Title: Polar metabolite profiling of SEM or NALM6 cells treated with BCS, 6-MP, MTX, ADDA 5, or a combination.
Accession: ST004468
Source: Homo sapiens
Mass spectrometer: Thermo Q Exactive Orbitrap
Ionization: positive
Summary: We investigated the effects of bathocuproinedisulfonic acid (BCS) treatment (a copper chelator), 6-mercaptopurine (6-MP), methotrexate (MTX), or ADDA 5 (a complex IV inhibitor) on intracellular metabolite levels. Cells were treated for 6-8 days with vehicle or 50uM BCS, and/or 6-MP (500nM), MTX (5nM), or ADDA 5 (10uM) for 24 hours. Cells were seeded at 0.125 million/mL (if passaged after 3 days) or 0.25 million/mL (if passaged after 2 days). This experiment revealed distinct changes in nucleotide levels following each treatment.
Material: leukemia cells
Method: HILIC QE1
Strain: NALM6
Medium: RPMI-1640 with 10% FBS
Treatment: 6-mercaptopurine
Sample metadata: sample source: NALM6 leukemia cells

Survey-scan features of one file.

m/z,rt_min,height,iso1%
199.071,6.06,8.3e5,-
403.079,6.06,8.3e5,-
120.065,6.08,8.3e7,5
84.044,6.08,2.3e6,-
219.097,6.08,1.5e6,-
124.083,6.08,1.4e6,-
213.087,6.08,9.6e5,-
102.055,6.11,8.1e6,-
103.039,6.11,1.6e6,-
70.065,6.11,1.4e6,-
127.050,6.19,1.5e6,-
102.055,6.22,6.6e6,5
430.091,6.22,4.9e6,24
217.081,6.22,2.6e6,-
156.029,6.22,2.5e6,-
378.139,6.22,1.7e6,15
187.071,6.22,1.5e6,-
256.092,6.24,2.9e7,11
263.076,6.24,2.0e7,11
274.103,6.24,1.3e7,11
192.108,6.24,1.2e7,-
245.065,6.24,8.5e6,10
182.081,6.24,8.0e6,10
247.092,6.24,5.0e6,9
145.099,6.24,3.4e6,-
304.066,6.24,3.2e6,12
174.084,6.24,3.0e6,-
212.103,6.24,2.9e6,10
230.113,6.24,2.5e6,10
136.075,6.24,2.3e6,11
222.097,6.24,2.2e6,9
165.054,6.24,2.0e6,-
231.097,6.24,1.9e6,13
362.085,6.24,1.7e6,15
382.134,6.24,1.7e6,16
173.055,6.24,1.4e6,-
201.087,6.24,1.3e6,-
188.101,6.24,1.2e6,-
538.004,6.24,1.2e6,-
115.039,6.24,1.1e6,-
142.050,6.24,9.0e5,-
204.086,6.24,9.0e5,-
123.044,6.24,8.7e5,-
174.076,6.24,8.7e5,-
230.065,6.24,8.4e5,-
192.086,6.27,3.7e6,-
191.102,6.27,1.5e6,-
184.108,6.27,1.4e6,-
285.058,6.27,9.5e5,-
100.063,6.35,1.7e6,-
145.099,6.40,1.8e6,-
214.071,6.40,1.6e6,9
259.092,6.40,1.4e6,14
173.092,6.40,8.2e5,-
232.081,6.43,9.4e6,9
249.108,6.43,8.3e6,10
162.112,6.43,6.0e6,7
415.080,6.43,4.3e6,-
261.108,6.43,4.0e6,10
433.091,6.43,3.9e6,21
280.136,6.43,2.6e6,-
292.102,6.43,1.7e6,11
760.584,6.43,1.3e6,48
228.195,6.43,9.5e5,14
189.087,6.46,9.1e6,8
250.092,6.46,5.5e6,11
171.076,6.46,3.4e6,8
202.071,6.46,1.9e6,8
184.060,6.46,9.3e5,-
153.066,6.46,8.5e5,-
329.061,6.48,7.1e6,13
234.097,6.48,2.2e6,10
296.131,6.48,2.0e6,17
322.076,6.48,1.8e6,12
351.043,6.51,2.1e6,14
166.053,6.54,6.9e6,6
172.067,6.54,2.6e6,-
230.027,6.54,1.8e6,-
141.065,6.54,1.5e6,-
149.026,6.54,1.0e6,-
243.097,6.56,8.6e5,-
125.090,6.59,1.3e7,-
125.084,6.59,2.3e6,-
123.079,6.59,1.2e6,-
85.039,6.59,1.0e6,-
278.086,6.64,2.4e6,-
225.048,6.67,1.7e6,8
124.082,6.70,1.5e6,-
121.039,6.72,1.2e6,-
203.066,6.75,4.7e7,7
185.055,6.75,2.2e7,8
167.045,6.75,9.8e6,8
137.034,6.75,7.1e6,6
178.071,6.75,1.3e6,-
155.045,6.78,5.3e6,7
187.071,6.78,2.0e6,8
247.057,6.78,2.0e6,-
192.050,6.80,8.1e6,7
323.012,6.80,2.6e6,7
216.086,6.80,2.1e6,-
248.076,6.80,2.0e6,10
162.076,6.80,1.6e6,-
319.005,6.80,1.4e6,-
294.081,6.80,1.1e6,-
358.124,6.80,8.9e5,14
166.097,6.83,1.9e6,8
217.081,6.91,3.3e6,10
293.097,6.91,1.4e6,12
359.071,6.94,1.5e6,14
172.060,6.94,1.3e6,7
271.092,6.94,9.0e5,13
377.118,6.94,8.7e5,-
125.090,7.02,1.1e7,-
100.063,7.02,1.7e6,-
202.034,7.07,1.0e6,-
253.104,7.10,1.7e6,19
98.071,7.13,9.8e6,5
99.079,7.18,2.1e6,-
304.066,7.18,1.6e6,16
319.077,7.21,1.3e6,14
165.087,7.31,8.6e6,6
194.066,7.31,1.4e6,-
238.092,7.31,1.0e6,-
206.102,7.31,8.7e5,-
219.097,7.34,8.6e6,10
441.162,7.37,9.7e6,-
201.087,7.37,1.8e6,9
412.117,7.45,2.1e6,15
233.076,7.50,1.4e7,8
120.065,7.50,1.1e7,4
215.066,7.50,3.9e6,9
102.055,7.50,3.3e6,-
86.060,7.50,2.5e6,-
442.166,7.50,1.8e6,-
258.098,7.50,1.7e6,-
114.055,7.50,1.3e6,-
280.091,7.50,1.2e6,-
74.060,7.50,1.2e6,-
258.109,7.53,2.9e8,9
132.076,7.53,1.6e8,0
132.066,7.53,6.5e7,6
133.080,7.53,7.3e6,-
713.066,7.53,3.9e6,8
125.076,7.53,3.5e6,-
711.069,7.53,3.4e6,-
104.107,7.53,2.6e6,-
709.072,7.53,2.0e6,-
717.060,7.53,1.9e6,-
133.073,7.53,1.7e6,-
338.049,7.53,1.6e6,-
340.046,7.53,1.4e6,-
446.053,7.53,1.3e6,-
444.056,7.53,1.2e6,-
336.052,7.53,9.4e5,-
448.050,7.53,8.7e5,-
125.084,7.56,1.5e6,-
124.082,7.56,9.9e5,-
124.090,7.56,9.1e5,-
86.060,7.58,1.8e6,-
132.072,7.58,9.7e5,-
203.066,7.61,5.1e7,8
185.055,7.61,1.2e7,8
167.045,7.61,3.8e6,7
212.095,7.61,3.0e6,10
184.073,7.61,2.5e6,-
258.124,7.61,1.9e6,-
225.048,7.61,1.6e6,-
114.066,7.61,1.6e6,-
296.097,7.61,1.4e6,-
319.063,7.61,1.2e6,-
323.094,7.61,1.0e6,-
336.091,7.61,9.4e5,-
258.121,7.61,9.2e5,-
259.107,7.61,9.1e5,-
132.081,7.61,8.9e5,-
166.071,7.61,8.6e5,-
124.999,7.61,8.3e5,-
305.097,7.61,8.2e5,-
90.055,7.64,4.4e6,3
170.057,7.66,4.3e6,-
124.082,7.69,8.5e5,-
345.056,7.74,3.9e6,13
348.070,7.74,1.3e6,12
367.038,7.74,9.4e5,14
146.092,7.80,1.2e6,-
664.115,7.90,9.2e6,26
146.092,7.90,2.7e6,-
147.076,7.93,1.5e8,-
123.055,7.93,1.8e6,-
120.065,7.93,1.5e6,-
169.058,7.93,1.4e6,-
124.091,8.06,9.4e5,-
147.076,8.09,2.0e8,0
130.050,8.09,1.3e8,0
126.022,8.09,2.0e7,2
249.108,8.09,1.3e7,10
148.079,8.09,1.1e7,11
125.090,8.09,1.0e7,-
84.044,8.09,9.3e6,-
131.053,8.09,6.7e6,3
171.076,8.09,4.9e6,9
101.071,8.09,2.7e6,5
99.079,8.09,2.0e6,-
231.097,8.09,1.8e6,8
125.084,8.09,1.7e6,5
148.073,8.09,1.6e6,-
247.092,8.09,1.6e6,11
124.082,8.09,1.1e6,-
218.065,8.12,1.7e6,-
233.076,8.17,4.4e6,7
268.102,8.17,4.3e6,9
361.056,8.17,2.2e6,15
250.092,8.17,1.6e6,-
133.060,8.20,1.2e7,-
368.082,8.20,6.2e6,12
373.037,8.20,1.2e6,15
202.071,8.20,8.9e5,-
361.182,8.20,8.4e5,-
351.055,8.23,1.8e6,12
263.087,8.28,3.3e7,9
333.085,8.28,3.9e6,15
245.076,8.28,3.6e6,9
177.039,8.28,3.3e6,-
329.061,8.28,2.2e6,14
87.055,8.28,2.2e6,-
191.066,8.28,2.1e6,7
116.034,8.28,1.6e6,-
383.038,8.28,1.6e6,18
294.081,8.28,1.3e6,-
106.050,8.28,1.3e6,-
192.050,8.28,1.2e6,-
322.076,8.28,1.1e6,-
134.064,8.28,1.1e6,11
148.053,8.39,1.8e6,-
148.067,8.39,1.5e6,-
148.060,8.41,3.2e8,6
184.073,8.41,3.0e8,6
130.050,8.41,7.4e7,6
102.055,8.41,1.3e7,5
367.139,8.41,1.3e7,12
206.055,8.41,4.4e6,5
154.074,8.41,3.2e6,-
124.999,8.41,1.4e6,-
149.057,8.41,1.2e6,-
185.070,8.41,9.0e5,-
136.064,8.41,8.3e5,-
184.066,8.44,2.2e6,-
184.080,8.47,1.3e6,-
148.065,8.47,1.0e6,-
262.050,8.49,2.8e6,-
106.050,8.49,2.3e6,-
184.082,8.49,1.8e6,-
241.081,8.49,1.5e6,13
184.062,8.49,9.9e5,-
104.107,8.52,1.1e7,6
216.063,8.52,2.7e6,5
76.039,8.52,1.4e6,-
102.055,8.60,6.8e6,-
399.144,8.60,3.2e6,19
144.065,8.60,3.0e6,-
184.066,8.60,1.5e6,-
76.039,8.60,1.5e6,-
220.081,8.60,1.2e6,-
118.061,8.60,1.2e6,-
163.079,8.60,1.1e6,-
350.071,8.60,1.0e6,13
88.039,8.68,1.1e6,-
124.082,8.68,8.2e5,-
124.087,8.73,1.4e8,7
125.084,8.73,1.5e6,-
308.090,8.73,9.3e5,-
505.068,8.76,5.5e7,19
162.076,8.76,1.5e7,-
508.072,8.76,8.6e6,18
130.050,8.76,6.8e6,-
134.044,8.76,6.0e6,5
180.086,8.76,4.6e6,7
306.075,8.76,1.7e6,12
192.050,8.76,1.5e6,-
180.065,8.76,1.3e6,-
88.039,8.76,1.2e6,-
499.062,8.76,8.6e5,-
477.080,8.79,2.8e7,20
459.070,8.79,6.2e6,19
321.092,8.79,4.8e6,14
527.051,8.79,2.1e6,23
419.081,8.79,1.5e6,19
415.080,8.79,1.1e6,21
98.071,8.81,6.9e6,-
99.079,8.81,1.6e6,-
196.060,8.87,3.2e6,-
216.086,8.87,2.3e6,8
329.061,8.87,1.8e6,12
214.070,8.87,1.1e6,-
162.055,8.89,1.9e6,-
166.071,8.92,7.7e7,-
250.092,8.92,7.8e6,9
120.065,8.92,3.0e6,-
166.071,9.06,1.9e8,6
166.064,9.08,1.3e6,-
245.113,9.08,1.0e6,-
166.077,9.08,9.9e5,-
120.065,9.11,5.2e6,4
118.086,9.11,4.2e6,-
320.108,9.11,3.9e6,12
275.087,9.11,3.8e6,12
428.036,9.11,2.0e6,11
158.154,9.11,1.9e6,10
296.131,9.11,1.6e6,15
253.104,9.11,1.6e6,-
166.063,9.11,1.2e6,-
166.078,9.11,1.1e6,-
128.034,9.11,9.2e5,-
773.151,9.11,8.7e5,29
111.091,9.11,8.3e5,-
141.065,9.11,8.3e5,-
608.088,9.14,6.2e6,19
204.086,9.14,2.1e6,10
138.055,9.14,1.7e6,-
166.065,9.14,1.3e6,-
186.076,9.14,9.9e5,10
630.070,9.14,9.4e5,22
293.097,9.24,4.3e6,11
130.050,9.24,3.4e6,-
231.097,9.24,1.1e6,9
294.081,9.24,9.3e5,10
402.087,9.27,3.2e6,13
192.050,9.27,2.1e6,9
258.060,9.27,1.3e6,12
407.043,9.27,1.2e6,-
131.034,9.27,1.1e6,-
210.060,9.33,2.8e6,9
350.071,9.33,2.7e6,13
112.039,9.33,2.1e6,6
332.061,9.33,9.5e5,14
266.086,9.33,8.4e5,-
125.084,9.33,8.3e5,-
291.082,9.35,1.3e6,12
329.061,9.35,9.4e5,11
204.050,9.43,2.2e6,9
191.066,9.43,1.7e6,8
296.097,9.43,1.6e6,-
278.086,9.43,1.3e6,14
165.087,9.43,1.1e6,-
177.087,9.43,9.1e5,-
263.123,9.54,1.1e6,11
314.107,9.57,1.2e6,10
339.103,9.62,8.2e5,-
347.072,9.81,3.3e6,13
369.054,9.84,1.4e6,15
340.087,10.00,3.6e6,12
313.066,10.08,1.1e6,16
210.060,10.11,4.9e6,8
405.009,10.19,2.3e6,10
584.088,10.19,1.1e6,18
508.002,10.22,8.8e6,12
136.062,10.25,1.9e6,6
365.082,10.85,8.2e5,13
364.098,10.88,3.6e6,12
180.086,11.15,3.1e6,-
162.076,11.23,3.1e6,7
180.086,11.34,3.9e6,-
364.098,11.39,1.8e6,13
502.002,11.42,2.4e6,11
484.975,11.45,4.4e6,11
124.087,11.69,3.6e7,7
483.991,11.78,1.5e6,11
125.090,12.60,1.1e6,-
74.096,13.28,8.7e5,-
322.076,13.31,6.4e6,13
344.058,13.31,5.3e6,12
125.090,13.31,1.3e6,2
665.128,13.31,8.9e5,22
360.032,13.31,8.5e5,13
155.127,13.39,1.1e6,-
125.090,13.39,8.3e5,-
118.086,13.78,3.4e6,-
175.119,13.99,3.9e7,7
136.061,13.99,9.0e5,-
185.127,14.02,1.2e7,-
118.086,14.02,5.0e6,-
125.090,14.08,2.2e6,-
136.061,14.08,8.2e5,-
74.096,14.10,1.9e6,5
98.071,14.19,9.3e5,-
74.096,14.41,1.7e6,-
98.071,14.51,8.9e5,-
136.061,14.60,8.2e5,-
124.087,14.62,3.3e7,6
98.071,14.71,1.1e6,-
136.061,14.71,8.6e5,-
124.087,15.14,2.9e7,-
101.071,15.31,4.1e6,-
124.087,15.42,1.2e7,6
146.165,15.83,2.1e6,-
146.165,16.26,2.9e6,-
146.165,16.48,3.1e6,-
163.071,16.81,2.0e6,6
165.087,17.08,2.4e6,-
165.087,17.38,1.4e7,-
